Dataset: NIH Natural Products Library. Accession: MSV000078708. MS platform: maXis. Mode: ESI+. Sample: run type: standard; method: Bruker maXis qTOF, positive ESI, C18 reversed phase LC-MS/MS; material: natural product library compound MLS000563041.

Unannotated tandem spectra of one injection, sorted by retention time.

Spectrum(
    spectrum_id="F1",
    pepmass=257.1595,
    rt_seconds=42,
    masses=np.array([134.9577, 101.9513, 152.9497, 254.9536, 217.9803, 245.9177, 167.9483, 197.9804, 162.9513, 118.9242, 133.9636, 235.9522]),
    heights=np.array([100, 61, 45, 43, 41, 38, 37, 37, 35, 32, 32, 24])
)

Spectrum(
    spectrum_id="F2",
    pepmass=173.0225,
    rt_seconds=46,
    masses=np.array([156.9655, 107.4720, 117.5046, 126.2190, 115.9993]),
    heights=np.array([100, 57, 33, 28, 13])
)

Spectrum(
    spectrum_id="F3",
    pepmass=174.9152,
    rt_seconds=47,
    masses=np.array([116.0054, 97.9914, 102.9465, 119.9195, 120.9382, 157.9797, 107.0063, 138.9596, 169.9272, 157.9972, 108.8859, 116.9617, 107.0536]),
    heights=np.array([100, 98, 92, 92, 92, 92, 90, 81, 60, 58, 35, 25, 21])
)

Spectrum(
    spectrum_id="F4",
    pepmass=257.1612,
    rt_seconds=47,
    masses=np.array([134.9568, 131.0016, 152.9670, 232.8260, 165.9066, 101.9413, 140.9210, 147.9551, 102.9121, 138.9574, 254.8996, 219.9299, 176.8985, 189.0753]),
    heights=np.array([100, 57, 54, 53, 41, 40, 39, 38, 35, 34, 34, 28, 20, 5])
)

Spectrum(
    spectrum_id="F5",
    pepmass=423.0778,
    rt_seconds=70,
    masses=np.array([207.1121, 213.0516, 223.1030, 341.2340, 263.8651, 313.1702]),
    heights=np.array([100, 98, 70, 56, 47, 31])
)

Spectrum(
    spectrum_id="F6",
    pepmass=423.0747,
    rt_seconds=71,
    masses=np.array([224.1085, 223.1043, 362.2389, 297.9367, 365.9378, 339.2001, 229.2866]),
    heights=np.array([100, 76, 43, 41, 28, 24, 11])
)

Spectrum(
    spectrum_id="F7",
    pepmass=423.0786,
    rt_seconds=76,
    masses=np.array([223.1077, 313.2194, 249.0238, 135.0417, 315.8668, 124.0175, 286.1656, 329.9355, 317.0174, 254.0902, 350.7926, 164.8088, 135.1157, 204.9181]),
    heights=np.array([100, 39, 37, 31, 27, 27, 25, 25, 24, 21, 18, 13, 6, 4])
)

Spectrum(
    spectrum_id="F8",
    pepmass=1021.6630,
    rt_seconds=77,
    masses=np.array([943.9889, 943.9182, 192.9441, 944.9591, 458.8157, 666.6852, 775.8173, 619.1308, 593.0555, 701.6448, 524.7446, 965.2432, 772.7271, 945.9800, 814.7468]),
    heights=np.array([100, 48, 45, 40, 39, 39, 39, 37, 34, 34, 32, 31, 23, 21, 5])
)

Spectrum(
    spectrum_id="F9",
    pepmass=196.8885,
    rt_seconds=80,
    masses=np.array([174.9732, 138.9507, 100.9352, 111.9457, 148.9764, 131.0475, 156.9610, 174.9033, 179.0468, 158.0601]),
    heights=np.array([100, 58, 53, 49, 49, 47, 40, 39, 30, 27])
)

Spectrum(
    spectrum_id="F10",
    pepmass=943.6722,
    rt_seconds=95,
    masses=np.array([690.1630, 681.6979, 165.9221, 552.7887, 437.8729, 503.8753, 694.7457, 928.5061, 670.7260, 671.7418, 599.7684]),
    heights=np.array([100, 95, 88, 85, 73, 70, 70, 58, 43, 33, 12])
)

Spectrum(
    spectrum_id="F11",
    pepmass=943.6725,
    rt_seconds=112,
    masses=np.array([250.1836, 175.0344, 745.6644, 703.7385, 702.9520, 686.4465]),
    heights=np.array([100, 90, 87, 64, 46, 13])
)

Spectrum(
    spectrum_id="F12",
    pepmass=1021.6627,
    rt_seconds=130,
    masses=np.array([944.0070, 641.8190, 476.8311, 764.9581, 161.0213, 943.7178, 904.0228, 945.0112, 101.0171, 945.9692, 778.5539, 760.6486, 944.9655, 712.6171, 943.9567, 570.3049]),
    heights=np.array([100, 59, 45, 39, 34, 34, 32, 31, 30, 28, 27, 26, 25, 19, 14, 13])
)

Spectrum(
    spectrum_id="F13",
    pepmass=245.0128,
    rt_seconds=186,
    masses=np.array([144.0815, 199.0912, 115.0497, 181.0845, 180.0802, 182.0983, 117.0673, 168.0749, 227.0770, 97.0362, 138.0394, 141.0677, 156.0646, 184.0830, 196.1182, 138.1306, 138.0839, 97.0090, 225.1305, 155.0320, 183.9534, 123.0240, 152.0897, 105.0656, 226.1273, 167.0676, 101.0271]),
    heights=np.array([100, 64, 50, 48, 45, 44, 42, 39, 39, 38, 38, 38, 38, 38, 38, 38, 35, 34, 34, 32, 27, 26, 26, 25, 25, 24, 12])
)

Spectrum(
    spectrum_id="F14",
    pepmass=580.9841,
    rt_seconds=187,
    masses=np.array([273.0631, 274.0804, 195.0345, 302.8802, 317.0317, 273.0937, 534.9707, 355.8582, 365.0857, 147.0682, 366.0941, 375.9926, 539.1310, 506.9091, 155.0295, 489.0247, 426.7089, 154.0275, 153.0090, 497.2453]),
    heights=np.array([100, 67, 59, 53, 44, 43, 43, 42, 40, 38, 38, 35, 35, 34, 31, 30, 29, 28, 22, 10])
)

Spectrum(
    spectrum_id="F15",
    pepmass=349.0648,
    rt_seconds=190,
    masses=np.array([182.9263, 291.1430, 153.0410, 331.8724, 147.0416, 339.0388, 128.0459, 285.0221, 164.1324]),
    heights=np.array([100, 96, 95, 75, 70, 59, 57, 57, 45])
)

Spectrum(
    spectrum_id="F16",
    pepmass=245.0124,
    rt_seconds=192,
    masses=np.array([227.0896, 97.0109, 132.0564, 137.0487, 166.0607, 139.0608, 148.0861, 99.0286, 105.9467, 107.0847, 175.0848, 186.0568, 156.9734, 126.0002, 199.0743, 108.0859, 167.0495, 174.9268, 144.0663, 230.9109, 204.9723, 157.0981, 153.1198]),
    heights=np.array([100, 96, 71, 67, 54, 53, 52, 51, 51, 46, 45, 45, 44, 42, 41, 40, 40, 40, 37, 37, 30, 29, 14])
)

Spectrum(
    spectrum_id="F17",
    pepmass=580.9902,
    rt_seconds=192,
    masses=np.array([273.0801, 111.0420, 155.0146, 338.0795, 313.0646, 179.0334, 147.0392, 195.0301, 412.8854, 491.8985, 129.0523, 153.0115, 397.1013, 541.0782, 274.0864, 341.3480, 566.0872, 480.4886, 276.1412, 392.8255, 415.8875]),
    heights=np.array([100, 51, 51, 47, 46, 41, 40, 40, 39, 35, 34, 33, 33, 31, 30, 24, 20, 19, 15, 13, 9])
)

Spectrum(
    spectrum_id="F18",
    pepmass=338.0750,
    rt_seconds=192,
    masses=np.array([191.1228, 120.0789, 103.0516, 131.0497, 281.9994, 148.0845, 142.0670, 268.8836, 221.8944, 144.1479, 192.1131, 216.9387, 235.9922, 128.8467, 117.0673, 230.7930, 242.9868]),
    heights=np.array([100, 90, 48, 48, 46, 45, 42, 41, 39, 38, 38, 35, 35, 30, 17, 11, 11])
)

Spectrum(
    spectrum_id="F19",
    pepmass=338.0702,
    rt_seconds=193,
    masses=np.array([191.1178, 192.1187, 148.0745, 197.1527, 273.0775, 108.0446, 256.2620, 189.9895, 120.0805, 323.1708, 130.9290, 140.0696, 272.8801, 184.9456, 219.1164, 103.0517, 218.9014, 211.1387, 134.9378, 204.9753, 191.1434]),
    heights=np.array([100, 41, 40, 39, 36, 35, 31, 28, 28, 28, 26, 26, 26, 26, 25, 22, 22, 22, 20, 15, 10])
)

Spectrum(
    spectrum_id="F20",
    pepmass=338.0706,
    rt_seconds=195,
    masses=np.array([191.1162, 120.0823, 148.0767, 328.1269, 194.9372, 133.0508, 182.8995, 149.0809, 192.1215, 317.9644, 209.9084, 290.8817, 101.9474, 173.1074, 273.0773, 210.0151, 276.8991, 227.9356, 231.9555, 315.9023, 279.1491, 131.0474, 121.0894, 237.7352, 192.1435]),
    heights=np.array([100, 60, 48, 42, 33, 31, 31, 27, 27, 26, 25, 25, 25, 25, 25, 24, 24, 24, 22, 22, 20, 18, 15, 12, 8])
)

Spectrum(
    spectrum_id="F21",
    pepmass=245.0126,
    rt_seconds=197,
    masses=np.array([227.0913, 97.0380, 209.0745, 166.0687, 199.0888, 100.0235, 140.0179, 229.0911, 122.0969, 143.0319, 96.0899, 173.0526, 185.0918, 96.0451, 111.0234, 123.0256, 139.0493, 228.0981, 168.0619, 199.9291, 130.0742, 159.0250, 132.0062, 158.1002, 185.0741, 200.0980, 134.0884, 133.0842, 152.0726, 140.0626, 164.0587, 167.0523, 105.0698, 142.0763, 160.9053, 108.0777]),
    heights=np.array([100, 69, 56, 53, 44, 41, 41, 41, 39, 39, 37, 37, 37, 37, 37, 37, 37, 37, 36, 36, 35, 35, 34, 34, 34, 34, 32, 31, 31, 30, 30, 30, 29, 29, 29, 28])
)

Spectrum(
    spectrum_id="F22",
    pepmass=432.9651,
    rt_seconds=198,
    masses=np.array([313.0840, 351.0803, 130.9769, 313.0617, 284.0705, 283.0636, 289.9019, 339.0687, 314.0734, 379.1022, 162.0586, 339.8424, 261.1406, 247.0495, 323.0958, 285.0614, 183.0289, 313.0777, 276.0588, 321.1633, 294.9252, 320.7247, 295.0585, 228.0229, 319.0481, 350.0592, 321.3809, 153.0285]),
    heights=np.array([100, 65, 51, 50, 42, 40, 39, 39, 38, 37, 36, 36, 35, 34, 32, 30, 28, 26, 25, 23, 22, 22, 21, 18, 17, 16, 13, 6])
)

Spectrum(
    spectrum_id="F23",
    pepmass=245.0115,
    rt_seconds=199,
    masses=np.array([227.0868, 123.0255, 97.0401, 151.0893, 133.0900, 97.0132, 105.0685, 137.9995, 153.1052, 149.0366, 168.9199, 102.0179, 112.0216, 139.0587, 180.9240, 151.0485, 152.0947, 115.0593, 209.0776, 114.0062, 121.0648, 165.0187, 192.0499, 120.0949, 140.0155, 220.8700, 103.0356, 133.0671, 140.0579, 156.0498, 165.0954, 96.0802, 167.0498, 123.0423, 166.0657, 185.0770]),
    heights=np.array([100, 47, 42, 41, 33, 32, 30, 30, 25, 25, 21, 20, 19, 19, 18, 17, 17, 17, 17, 16, 16, 16, 16, 16, 16, 16, 16, 16, 16, 16, 16, 15, 15, 15, 15, 15])
)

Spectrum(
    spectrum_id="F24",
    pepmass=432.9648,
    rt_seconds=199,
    masses=np.array([283.0590, 313.0729, 284.0791, 310.0894, 258.2828, 397.8756, 331.0540, 227.0892, 379.0906, 318.3411, 284.0559, 274.0783, 337.0672, 241.0771, 165.0212, 309.0703, 335.0093, 314.0729, 149.0226, 214.0174, 296.0714, 320.0515, 324.0481, 349.0694, 293.0892, 423.7789, 105.1025, 275.1205]),
    heights=np.array([100, 64, 54, 50, 48, 47, 45, 43, 43, 41, 39, 38, 36, 35, 31, 31, 31, 30, 30, 30, 28, 27, 27, 21, 18, 13, 10, 5])
)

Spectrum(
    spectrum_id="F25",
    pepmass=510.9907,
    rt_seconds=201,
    masses=np.array([267.0778, 268.0684, 306.9532, 494.1567, 293.0208, 193.0632, 302.0702, 284.0519, 332.8849, 479.1241, 251.8207, 348.0100, 159.9749, 197.0352, 285.0827, 342.1353, 496.1287, 493.1176, 477.1005, 226.0644, 241.1042, 305.0734, 269.0768, 433.9463, 266.1136, 267.2967, 473.9366, 509.2643, 265.1080, 137.1266, 268.9229, 301.0437, 283.7736, 307.0439]),
    heights=np.array([100, 29, 19, 18, 17, 16, 16, 15, 14, 14, 13, 13, 12, 12, 12, 11, 11, 11, 10, 10, 10, 10, 9, 9, 8, 8, 8, 8, 7, 7, 5, 5, 5, 3])
)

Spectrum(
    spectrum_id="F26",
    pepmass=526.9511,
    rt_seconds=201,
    masses=np.array([301.0488, 220.9053, 201.9234, 283.0425, 525.2914, 159.1302, 284.0430, 289.0719, 157.9549, 409.3423, 177.0073, 338.3833, 444.8348, 237.0605, 291.0506, 319.0602, 350.9978, 399.9740, 485.3083, 227.0260, 323.0418, 367.1993, 434.8382, 106.1373, 507.2811, 280.9877, 284.3204, 260.9956, 320.1971]),
    heights=np.array([100, 71, 69, 63, 63, 62, 56, 55, 53, 52, 48, 47, 45, 43, 43, 42, 35, 31, 30, 27, 27, 27, 27, 26, 25, 24, 21, 17, 17])
)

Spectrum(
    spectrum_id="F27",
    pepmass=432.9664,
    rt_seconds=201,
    masses=np.array([323.0883, 284.0654, 313.0672, 283.0557, 320.0656, 229.0547, 363.0995, 273.0844, 361.0889, 309.0630, 267.0852, 191.0360, 350.0551, 242.9496, 239.9559, 285.9484, 313.0928, 173.0210, 317.0175, 171.0267, 295.0616, 349.0745, 165.0134, 287.2273, 301.0437, 286.9339, 270.0468, 397.0894, 319.0584, 183.0341, 316.8510, 337.0593, 240.9713, 309.0385, 413.1605, 287.3082]),
    heights=np.array([100, 90, 79, 66, 65, 59, 56, 51, 50, 48, 46, 45, 44, 41, 40, 40, 40, 37, 36, 35, 35, 35, 34, 34, 34, 33, 32, 30, 29, 27, 27, 25, 21, 21, 21, 15])
)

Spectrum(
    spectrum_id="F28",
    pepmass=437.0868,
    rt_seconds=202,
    masses=np.array([350.0435, 258.7430, 222.0661, 311.0180, 266.8409, 301.0467, 241.0390, 284.0583, 387.0360, 212.8770, 302.9698, 283.0524, 340.2453, 309.9869, 291.8156, 112.9606, 423.3560, 290.0740, 140.9257, 319.0544, 406.2110, 283.0300, 234.7340, 269.8371, 398.4305, 234.0823, 235.2832, 412.2300, 234.9383]),
    heights=np.array([100, 84, 82, 82, 79, 79, 77, 75, 75, 73, 73, 66, 66, 64, 62, 59, 59, 57, 55, 54, 52, 50, 43, 43, 39, 38, 34, 30, 16])
)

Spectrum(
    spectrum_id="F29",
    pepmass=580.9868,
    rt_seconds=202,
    masses=np.array([273.0728, 153.0187, 245.0602, 195.0214, 436.8403, 325.0656, 177.0203, 274.0768, 441.8589, 309.0653, 486.9357, 265.1368, 323.0986, 318.8625, 417.1665, 447.8490, 572.8449, 331.2125, 175.0056, 290.9119, 412.1088, 419.9843, 478.1350, 219.0217, 415.0797, 397.0849, 394.9066, 337.0808, 274.7634, 547.1965, 339.0862, 263.0539, 126.0447]),
    heights=np.array([100, 64, 63, 55, 50, 45, 43, 42, 42, 40, 40, 39, 38, 37, 36, 36, 34, 33, 32, 32, 32, 31, 31, 29, 25, 24, 23, 19, 17, 15, 14, 12, 5])
)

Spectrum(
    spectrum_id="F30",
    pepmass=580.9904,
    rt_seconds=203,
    masses=np.array([273.0764, 313.0662, 153.0162, 274.0789, 283.0568, 267.0752, 351.0795, 274.0415, 321.9085, 354.8786, 203.1015, 297.0269, 434.9581, 185.0616, 337.1028, 236.1235, 338.0792, 315.9267, 281.0574, 495.1920, 195.0275, 271.8746, 337.0553, 376.9615, 435.4397, 165.0541]),
    heights=np.array([100, 31, 28, 26, 23, 19, 18, 17, 17, 17, 16, 15, 14, 14, 13, 12, 12, 12, 12, 12, 11, 11, 10, 10, 4, 3])
)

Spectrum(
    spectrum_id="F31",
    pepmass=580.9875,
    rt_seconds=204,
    masses=np.array([273.0722, 313.0667, 374.4236, 153.0184, 129.0524, 245.0487, 147.0411, 386.9152, 128.1631, 405.4738, 272.0554, 274.0739, 155.0196, 292.8505, 392.8296, 224.0580, 281.0644, 352.8834, 107.0497, 370.0078, 208.9090, 305.1145, 284.8945, 297.0856, 358.9247, 401.1292, 412.0690, 246.0497, 268.0977, 309.0455, 367.0696, 155.9626, 314.0726, 402.0465, 458.2964, 283.0599]),
    heights=np.array([100, 57, 48, 43, 40, 40, 38, 38, 35, 35, 34, 33, 32, 32, 32, 31, 31, 30, 29, 29, 28, 28, 28, 28, 28, 28, 26, 25, 25, 25, 25, 25, 25, 25, 25, 24])
)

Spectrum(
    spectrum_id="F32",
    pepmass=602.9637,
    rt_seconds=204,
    masses=np.array([153.0164, 455.0937, 295.9512, 402.1104, 220.8935, 242.8969, 438.0731, 460.0748, 587.1242, 326.9455, 349.2959, 437.8273, 600.7293, 267.9088, 556.8394, 439.3800]),
    heights=np.array([100, 100, 80, 70, 66, 66, 66, 66, 64, 54, 46, 42, 38, 26, 16, 10])
)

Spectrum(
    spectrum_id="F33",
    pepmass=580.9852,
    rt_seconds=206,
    masses=np.array([273.0768, 153.0195, 283.0662, 284.0655, 313.0741, 147.0421, 155.0271, 323.0813, 392.0963, 219.0310, 408.8434, 129.0547, 135.0025, 144.0858, 205.1662, 148.9062, 285.0728, 195.0225, 125.8596, 271.0617, 339.0758, 196.1758, 274.0819, 245.0326, 291.3267, 368.0848, 438.0191, 337.0668, 339.1015, 484.2393, 171.9494, 294.0097, 324.0981, 324.8940, 158.9220, 415.0967]),
    heights=np.array([100, 85, 79, 52, 49, 42, 32, 31, 31, 30, 29, 26, 26, 26, 24, 24, 24, 23, 22, 22, 22, 22, 22, 21, 21, 21, 20, 20, 20, 20, 19, 19, 19, 19, 18, 18])
)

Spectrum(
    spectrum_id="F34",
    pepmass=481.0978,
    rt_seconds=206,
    masses=np.array([266.1916, 386.9976, 337.1983, 354.8754, 137.0219, 463.0972, 198.9930, 274.0815, 317.2020, 366.1057, 421.7039, 211.0808, 466.2214, 479.2463, 394.1918, 462.1007, 334.0663, 264.0140, 460.9335]),
    heights=np.array([100, 98, 82, 82, 71, 71, 65, 62, 62, 60, 56, 53, 51, 45, 42, 42, 38, 22, 15])
)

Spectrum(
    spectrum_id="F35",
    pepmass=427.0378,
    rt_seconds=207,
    masses=np.array([409.1739, 167.0530, 139.0605, 411.1689, 221.0829, 151.1217, 283.2644, 135.0048, 202.0879, 124.0331, 123.0827, 193.9687, 158.9119, 313.7553, 97.0149, 227.1221, 141.0536, 143.0818, 156.0820, 185.0632, 237.8089, 360.2382, 132.0862, 381.1742, 412.1938, 281.8993, 357.1661, 410.1795, 123.0295, 152.0799, 382.1812, 398.8604, 105.0657, 150.0715, 312.0971, 353.1229]),
    heights=np.array([100, 84, 34, 24, 22, 21, 21, 20, 20, 20, 19, 19, 18, 18, 18, 18, 17, 17, 17, 17, 17, 17, 16, 16, 16, 15, 15, 15, 14, 14, 14, 14, 14, 14, 14, 14])
)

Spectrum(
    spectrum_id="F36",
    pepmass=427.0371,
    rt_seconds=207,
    masses=np.array([123.0264, 409.1696, 167.0536, 226.1027, 410.1779, 168.1033, 149.0441, 184.0770, 411.1401, 127.0277, 272.0356, 113.1068, 121.0675, 185.0622, 376.1739, 97.0131, 105.0667, 139.0565, 168.0574, 209.0677, 142.0812, 319.0264, 388.9103, 101.9554, 150.1007, 355.1639, 104.0460, 123.0773, 412.1658, 135.9777, 371.3834, 112.0994, 150.0836, 193.1323, 202.0903, 111.0273]),
    heights=np.array([100, 43, 36, 33, 25, 23, 23, 20, 19, 17, 17, 16, 16, 16, 16, 15, 14, 14, 14, 14, 14, 13, 13, 13, 13, 13, 13, 13, 13, 13, 13, 12, 12, 12, 12, 12])
)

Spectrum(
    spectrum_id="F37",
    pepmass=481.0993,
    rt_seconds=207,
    masses=np.array([462.0769, 317.0706, 328.0187, 233.0358, 259.0571, 212.0824, 173.0864, 240.0823, 273.0443, 373.0383, 180.0628, 375.1941, 464.1177, 183.2145, 354.0283, 370.6550, 254.1823, 228.9432, 369.8125, 385.2218, 400.0893, 463.1021, 154.9823, 333.7220]),
    heights=np.array([100, 93, 93, 86, 86, 81, 72, 71, 71, 71, 69, 69, 67, 59, 59, 59, 55, 53, 53, 53, 53, 53, 40, 21])
)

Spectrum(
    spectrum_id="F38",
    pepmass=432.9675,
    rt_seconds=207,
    masses=np.array([283.0568, 338.0758, 309.0620, 337.0709, 270.0456, 211.0720, 323.0861, 325.0983, 361.0873, 231.0409, 251.8301, 310.0819, 351.8410, 142.0527, 284.0720, 295.0616, 297.0374, 297.0649, 267.0663, 307.0543, 313.0656, 165.0210, 349.0832, 161.8938, 379.0823, 183.0287, 199.0602, 281.0810, 361.2737, 333.0664, 431.3754, 158.1350, 324.0871, 335.0489, 270.7700, 166.0042]),
    heights=np.array([100, 89, 86, 55, 47, 46, 46, 45, 45, 44, 44, 44, 44, 42, 42, 42, 42, 42, 41, 41, 40, 39, 39, 38, 37, 36, 36, 33, 33, 32, 31, 30, 30, 30, 28, 27])
)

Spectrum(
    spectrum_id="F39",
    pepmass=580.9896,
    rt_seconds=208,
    masses=np.array([273.0807, 313.0715, 153.0129, 250.8047, 340.0585, 195.0316, 274.0847, 263.0456, 315.8562, 362.0648, 147.0515, 323.0524, 397.0973, 469.0918, 148.0497, 129.0526, 154.0175, 179.0414, 217.0500, 283.0732, 271.0648, 365.0883, 379.0748, 107.9679, 194.1876, 415.0964, 265.0626, 337.0739, 326.2009, 363.9114, 298.0674, 309.0629, 423.9545, 184.9400, 149.1220, 577.2651]),
    heights=np.array([100, 78, 61, 36, 33, 31, 31, 31, 31, 31, 30, 29, 27, 27, 26, 25, 25, 25, 25, 25, 25, 25, 25, 24, 24, 24, 23, 23, 21, 21, 20, 20, 19, 18, 17, 17])
)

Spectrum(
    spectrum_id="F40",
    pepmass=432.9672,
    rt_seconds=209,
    masses=np.array([283.0569, 309.0777, 295.0526, 210.9071, 238.2723, 361.0736, 123.0441, 337.0702, 321.0770, 270.0530, 313.0684, 119.0500, 165.0155, 262.0092, 273.0540, 300.9398, 311.0778, 323.1031, 109.1041, 239.0379, 213.9267, 338.0756, 232.0311, 297.0681, 323.9077, 215.0372, 285.0656, 314.0714, 141.0226, 159.0347, 307.9999, 315.0606, 333.0662, 151.8245, 379.0743, 239.0717]),
    heights=np.array([100, 71, 53, 40, 37, 37, 36, 35, 34, 32, 32, 31, 30, 30, 30, 30, 30, 30, 30, 29, 28, 27, 26, 26, 26, 25, 25, 25, 24, 24, 24, 24, 23, 22, 22, 21])
)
